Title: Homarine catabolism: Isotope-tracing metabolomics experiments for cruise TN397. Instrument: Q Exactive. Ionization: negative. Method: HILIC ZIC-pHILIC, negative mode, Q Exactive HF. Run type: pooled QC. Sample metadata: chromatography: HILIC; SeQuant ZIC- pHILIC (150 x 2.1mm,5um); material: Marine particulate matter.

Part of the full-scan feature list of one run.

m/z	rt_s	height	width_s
137.054	187	5.5e4	26
229.084	187	4.8e4	21
76.969	188	2.4e5	41
336.328	188	6.6e4	49
141.066	188	4.6e4	20
152.082	189	5.2e4	17
125.035	190	4.5e5	32
213.089	190	1.2e5	13
196.062	190	9.8e4	29
147.030	190	8.5e4	20
227.105	190	5.0e4	8
117.020	190	1.0e5	7
178.062	190	7.1e4	38
176.093	190	6.7e4	48
138.066	191	3.6e5	16
166.062	191	8.9e4	6
155.035	191	7.7e4	29
106.097	191	5.4e4	12
182.047	191	4.8e4	8
179.057	192	9.3e4	26
215.009	192	5.7e4	14
97.051	192	5.0e4	8
148.070	192	4.8e4	37
147.056	192	4.5e4	6
187.108	193	4.1e4	8
98.035	194	1.5e5	63
200.057	194	6.1e4	12
61.017	195	4.6e5	3
76.003	195	1.9e5	9
93.019	195	7.4e4	5
85.003	195	7.3e4	11
109.941	195	6.4e4	20
207.088	195	5.6e4	13
164.065	195	4.5e4	10
249.046	195	4.2e4	7
132.019	195	4.0e4	12
82.960	196	8.4e4	35
66.017	196	7.9e4	21
61.037	196	7.4e4	21
237.089	196	5.4e4	38
159.030	198	6.6e4	39
223.073	198	5.4e4	7
246.057	199	6.4e4	9
199.170	200	6.0e4	28
151.051	200	4.7e4	5
255.100	201	6.1e4	6
205.073	201	5.8e4	19
213.089	202	1.2e5	12
211.073	202	7.8e4	29
143.035	202	7.2e4	48
97.003	202	4.9e4	28
114.055	202	4.8e4	5
112.984	202	4.1e4	13
132.019	202	4.0e4	14
96.984	203	4.4e4	9
192.913	204	1.0e5	9
289.093	204	5.2e4	7
160.070	204	5.0e4	15
238.128	204	4.8e4	20
194.910	205	5.6e4	8
139.937	205	4.8e4	20
137.035	206	2.2e5	50
114.935	206	8.5e4	12
124.059	206	8.0e4	14
96.044	206	6.7e4	11
154.061	206	6.5e4	46
119.048	206	6.1e4	47
164.057	206	5.7e4	9
239.113	206	4.4e4	24
151.050	207	6.9e4	16
189.089	207	6.2e4	21
152.082	207	4.3e4	12
78.918	209	8.4e4	29
166.062	209	7.6e4	6
178.061	209	5.8e4	10
134.054	209	5.8e4	24
227.202	210	4.0e4	25
110.975	211	2.3e5	13
176.082	211	1.0e5	13
135.019	211	5.4e4	11
114.055	211	3.9e4	8
213.089	212	1.2e5	24
149.054	212	5.5e4	20
199.062	212	4.8e4	5
187.081	212	4.7e4	8
151.070	212	4.3e4	12
79.029	213	1.3e5	27
61.004	213	1.3e5	27
210.078	213	1.2e5	9
84.044	213	1.1e5	169
114.935	213	9.3e4	14
68.024	213	8.9e4	85
93.019	213	7.5e4	33
132.039	213	7.0e4	6
230.105	213	6.7e4	17
172.070	213	6.1e4	10
178.073	213	6.0e4	8
137.054	213	5.3e4	8
96.984	213	5.0e4	9
187.098	213	4.0e4	5
148.070	213	4.0e4	8
174.067	214	1.2e5	17
117.020	214	1.2e5	22
110.024	214	8.5e4	63
115.014	214	6.0e4	6
205.072	214	5.3e4	15
226.936	214	4.9e4	12
139.062	214	4.5e4	5
113.023	214	4.0e4	10
112.059	214	4.0e4	6
199.170	215	4.8e4	5
88.039	216	9.1e4	15
228.070	216	5.1e4	11
125.046	216	4.1e4	9
82.953	217	4.3e5	8
122.024	217	3.6e5	18
187.073	217	9.4e4	32
84.950	218	1.8e5	7
61.036	218	1.4e5	9
178.027	218	8.4e4	15
111.008	218	7.8e4	17
117.091	218	5.5e4	15
158.054	218	5.0e4	20
61.017	220	4.3e5	7
239.140	220	6.6e4	31
143.070	220	4.9e4	11
134.059	221	1.1e5	20
243.100	221	7.1e4	23
293.176	221	6.4e4	5
227.105	222	7.5e4	28
189.089	222	7.1e4	5
97.003	222	6.2e4	17
164.057	222	6.0e4	9
108.032	222	5.8e4	29
119.043	222	4.8e4	10
123.067	224	2.2e5	52
213.074	224	1.3e5	6
155.001	224	7.9e4	14
242.105	224	5.5e4	5
134.071	225	4.0e5	19
108.056	225	3.7e5	80
173.083	225	2.8e5	66
61.002	225	2.7e5	5
146.046	225	1.4e5	12
96.019	225	8.3e4	58
66.017	225	8.3e4	14
115.014	225	6.4e4	27
110.071	225	6.3e4	13
178.062	225	5.8e4	13
252.100	225	4.2e4	7
103.029	225	4.0e4	7
93.033	226	3.4e5	399
103.039	226	2.2e5	25
164.065	226	6.1e4	7
137.054	226	5.1e4	19
87.008	227	2.4e5	36
98.024	227	2.0e5	53
218.105	227	5.6e4	8
139.006	228	6.8e4	13
139.062	228	6.7e4	13
229.085	228	5.5e4	20
100.003	230	9.5e4	34
61.027	230	8.0e4	9
226.933	230	4.8e4	21
228.089	231	5.9e4	13
139.937	231	5.0e4	17
119.060	232	2.4e5	22
95.975	232	7.3e4	31
101.035	232	6.9e4	99
187.108	232	6.6e4	22
187.098	232	6.5e4	6
135.019	232	4.0e4	8
155.035	233	7.8e4	41
237.089	233	6.6e4	17
172.051	233	4.8e4	7
112.059	233	4.3e4	14
180.077	233	4.0e4	17
215.093	235	1.1e5	5
96.984	235	8.9e4	32
115.006	235	6.4e4	38
119.048	235	4.3e4	12
149.054	235	4.3e4	5
207.066	235	3.2e5	6
61.027	235	1.2e5	20
154.087	235	1.1e5	17
211.097	235	8.3e4	6
163.076	235	6.5e4	6
199.170	235	5.9e4	17
220.084	235	5.3e4	25
115.039	236	3.2e5	27
61.005	236	1.2e5	23
152.038	236	7.7e4	5
147.056	236	5.7e4	16
221.154	236	4.6e4	13
171.138	237	6.2e4	22
473.283	237	4.5e4	11
128.034	239	7.2e4	38
256.236	240	1.4e5	139
129.018	241	1.6e5	19
143.107	241	1.6e5	23
